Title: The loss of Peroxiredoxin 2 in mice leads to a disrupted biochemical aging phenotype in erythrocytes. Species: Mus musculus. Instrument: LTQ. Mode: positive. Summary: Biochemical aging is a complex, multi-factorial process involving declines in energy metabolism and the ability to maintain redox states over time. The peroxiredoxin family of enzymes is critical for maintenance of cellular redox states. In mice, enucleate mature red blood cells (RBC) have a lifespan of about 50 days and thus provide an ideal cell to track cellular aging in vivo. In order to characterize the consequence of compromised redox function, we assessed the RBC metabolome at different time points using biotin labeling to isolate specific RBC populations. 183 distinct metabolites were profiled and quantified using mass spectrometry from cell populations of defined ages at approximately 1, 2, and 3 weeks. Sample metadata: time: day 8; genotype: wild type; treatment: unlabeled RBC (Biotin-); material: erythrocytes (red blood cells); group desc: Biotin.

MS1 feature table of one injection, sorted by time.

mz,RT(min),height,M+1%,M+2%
710.0,4.73,1.2e4,-,-
812.9,4.73,1.1e4,48,-
724.3,4.73,1.1e4,-,-
349.2,4.73,9.9e3,-,-
585.4,4.73,8.2e4,-,-
738.2,4.73,5.0e4,59,-
590.7,4.73,3.3e4,-,-
733.8,4.73,3.3e4,-,-
729.5,4.73,3.2e4,-,-
725.4,4.73,2.5e4,-,-
425.5,4.73,2.0e4,-,-
741.0,4.73,1.7e4,-,-
749.2,4.74,6.4e4,-,-
410.9,4.74,5.0e4,-,-
744.8,4.74,2.6e4,-,-
589.6,4.74,1.5e4,-,-
597.2,4.74,1.4e4,-,-
752.3,4.74,1.2e4,-,-
605.0,4.75,7.5e4,29,-
489.3,4.75,5.5e4,27,18
599.6,4.75,4.9e4,49,-
592.7,4.75,2.4e4,-,-
755.7,4.75,2.1e4,-,-
592.3,4.75,2.0e4,-,-
304.1,4.75,1.8e4,-,-
248.1,4.75,1.6e4,-,-
743.0,4.75,1.6e4,-,-
466.6,4.75,1.0e4,-,-
606.8,4.75,6.5e4,-,-
610.4,4.75,4.9e4,-,-
760.3,4.75,4.8e4,58,-
762.1,4.75,2.3e4,-,-
503.1,4.75,2.0e4,-,-
520.6,4.75,2.0e4,-,-
525.5,4.75,1.9e4,-,-
495.6,4.75,1.9e4,-,-
467.1,4.75,1.6e4,-,-
522.6,4.75,1.2e4,-,-
508.3,4.75,1.1e4,-,-
617.2,4.76,7.0e4,-,-
